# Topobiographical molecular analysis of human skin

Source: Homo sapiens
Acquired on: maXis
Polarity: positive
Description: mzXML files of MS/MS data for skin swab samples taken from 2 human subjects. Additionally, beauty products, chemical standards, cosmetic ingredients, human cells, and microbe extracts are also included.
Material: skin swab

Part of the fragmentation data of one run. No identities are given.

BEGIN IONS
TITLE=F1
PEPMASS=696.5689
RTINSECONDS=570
693.5312 100
694.0330 82
694.5332 50
695.0336 23
173.1523 17
685.0162 10
685.5170 10
231.1954 7
115.1118 6
693.8913 6
381.1116 6
289.2385 5
429.2802 4
117.0919 4
116.1140 4
END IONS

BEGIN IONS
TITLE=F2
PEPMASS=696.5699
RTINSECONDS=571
693.5298 100
694.0325 65
694.5327 36
173.1521 11
685.0142 10
695.0374 9
685.5214 8
117.0896 7
175.1350 5
115.1105 4
231.1958 4
END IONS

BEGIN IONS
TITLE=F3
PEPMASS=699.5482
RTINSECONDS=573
696.5105 100
696.0086 59
697.0129 53
697.5139 13
173.1524 7
309.2777 7
698.0085 7
687.9995 5
330.2317 5
END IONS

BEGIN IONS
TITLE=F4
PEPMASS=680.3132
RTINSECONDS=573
365.1357 100
337.1044 54
366.1391 26
338.1071 10
END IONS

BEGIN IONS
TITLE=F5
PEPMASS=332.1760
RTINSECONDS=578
149.0595 100
105.0321 44
150.0634 20
129.9926 5
330.1902 4
END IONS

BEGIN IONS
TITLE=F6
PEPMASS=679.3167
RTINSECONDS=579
365.1363 100
337.1057 45
366.1392 22
338.1086 12
367.1415 4
END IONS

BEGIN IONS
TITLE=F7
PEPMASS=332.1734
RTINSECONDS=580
149.0599 100
105.0331 37
150.0646 22
295.1899 6
101.0616 6
147.9384 5
106.0374 5
284.8114 5
106.0546 4
313.1724 4
END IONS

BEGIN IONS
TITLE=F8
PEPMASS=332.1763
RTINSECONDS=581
149.0590 100
105.0330 20
150.0612 15
END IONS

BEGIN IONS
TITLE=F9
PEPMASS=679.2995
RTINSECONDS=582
365.1359 100
337.1049 63
366.1385 36
338.1068 11
663.4390 5
END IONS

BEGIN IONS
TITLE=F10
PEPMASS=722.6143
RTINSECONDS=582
173.1519 100
283.2625 94
381.1098 82
117.0892 77
115.0736 72
720.6345 68
115.1116 64
714.0515 61
719.8782 60
720.5112 47
337.1112 44
720.9860 44
427.3065 43
289.2443 41
714.5385 40
284.2668 39
99.0511 38
719.6102 37
END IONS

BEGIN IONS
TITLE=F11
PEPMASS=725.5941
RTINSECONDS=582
723.5577 100
723.0556 86
722.5544 62
381.1113 37
724.0519 35
725.5840 34
337.1018 29
173.1523 25
722.3286 24
311.2180 20
353.2652 19
117.0920 17
721.3127 16
716.5145 15
270.2265 13
714.5408 13
197.9720 12
686.4235 12
END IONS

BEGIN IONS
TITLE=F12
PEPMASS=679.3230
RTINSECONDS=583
365.1362 100
337.1046 46
366.1403 22
338.1071 10
367.1405 8
677.6088 4
END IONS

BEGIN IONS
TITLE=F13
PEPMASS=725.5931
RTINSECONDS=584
723.0535 100
722.5494 68
723.5542 49
724.0616 20
115.1106 16
381.1106 14
173.1531 11
714.0367 8
117.0915 7
722.3127 7
716.5071 7
231.1957 6
382.1219 5
337.1042 5
722.2100 5
175.1329 4
233.1751 4
714.5350 4
END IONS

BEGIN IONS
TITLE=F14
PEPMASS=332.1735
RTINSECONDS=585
149.0595 100
105.0320 24
150.0620 11
END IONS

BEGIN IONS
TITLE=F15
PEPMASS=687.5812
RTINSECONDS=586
309.2783 100
310.2806 35
283.2627 24
255.2329 20
365.1398 18
520.8894 16
270.2919 14
685.3928 13
256.2425 12
131.0692 11
141.1174 10
278.2235 10
445.2749 10
684.9833 10
686.0129 10
89.0590 9
261.2235 9
344.8939 9
END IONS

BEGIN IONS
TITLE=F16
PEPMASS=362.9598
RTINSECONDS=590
163.0758 100
164.0776 48
105.0321 28
226.9501 23
344.1599 15
106.0348 9
343.1549 7
161.9850 6
158.9594 5
338.8597 5
90.9754 5
219.0931 5
273.1559 5
90.8825 5
166.0795 5
221.1225 5
243.1041 5
361.2578 5
END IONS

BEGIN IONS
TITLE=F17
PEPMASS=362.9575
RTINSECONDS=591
163.0754 100
164.0774 32
105.0341 28
243.0998 15
226.9508 11
106.0369 9
158.9670 8
319.1541 7
195.1206 6
289.2240 5
205.1184 5
151.1013 5
221.1227 5
360.6613 5
159.9622 4
197.1113 4
207.0564 4
END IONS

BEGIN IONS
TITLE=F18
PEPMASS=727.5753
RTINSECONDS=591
725.0271 100
725.5311 97
726.0300 42
725.6047 16
173.1534 14
723.0536 13
723.5602 12
724.0590 12
724.5507 12
717.5098 12
485.3527 9
717.0095 9
382.1158 8
337.1063 8
596.4626 7
685.4337 7
243.1764 7
272.1877 7
END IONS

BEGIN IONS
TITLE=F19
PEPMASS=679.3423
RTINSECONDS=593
365.1352 100
337.1043 72
366.1398 19
338.1064 12
END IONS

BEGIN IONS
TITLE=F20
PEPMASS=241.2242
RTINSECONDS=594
123.1162 100
163.0733 67
238.9496 51
149.0577 44
208.0961 44
204.9588 42
235.0136 42
145.9525 39
169.0107 39
170.9418 39
185.1154 39
237.9610 39
191.0044 37
234.9654 37
188.9191 35
197.8936 35
239.1678 35
105.0293 33
END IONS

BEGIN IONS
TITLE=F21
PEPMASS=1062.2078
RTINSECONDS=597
141.1133 100
112.0843 25
142.1147 11
197.1227 9
212.1164 9
113.0884 8
316.1316 8
636.6074 8
451.2353 8
681.7452 8
98.0691 7
221.1168 7
194.8236 7
455.7104 7
644.3762 7
133.0638 7
221.1565 7
224.0146 7
END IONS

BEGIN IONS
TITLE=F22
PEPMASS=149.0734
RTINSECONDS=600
105.0329 100
130.0061 49
130.9715 47
106.0363 38
112.9571 38
108.9613 35
90.9035 34
107.9509 34
105.0722 32
146.9559 31
114.9670 27
135.0365 27
144.9622 27
119.9942 26
128.9496 26
132.0041 26
113.9631 19
END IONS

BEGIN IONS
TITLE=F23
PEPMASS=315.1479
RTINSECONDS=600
149.0594 100
105.0338 41
150.0627 13
223.2030 8
149.0894 8
161.0326 7
297.2759 7
106.0342 7
148.8321 7
102.8484 6
220.9069 6
248.8996 6
264.9611 6
292.8805 6
107.0418 6
151.0671 6
234.8553 6
272.9622 5
END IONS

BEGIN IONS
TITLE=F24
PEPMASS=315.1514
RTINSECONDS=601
149.0721 100
105.0440 32
150.0750 19
260.0712 7
254.9821 6
149.9775 6
265.1426 6
118.9548 5
183.1135 5
231.9837 5
131.9401 5
313.2265 5
206.9742 5
248.9165 5
285.9548 5
293.9173 5
295.1526 5
106.0476 4
END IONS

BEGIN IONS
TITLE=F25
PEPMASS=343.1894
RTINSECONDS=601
163.0901 100
105.0436 45
164.0930 25
106.0444 12
190.9127 7
218.9769 7
171.0113 6
303.9237 6
197.0363 6
325.8767 6
227.1517 5
284.8665 5
322.2403 5
203.8567 5
282.8666 5
324.9263 5
END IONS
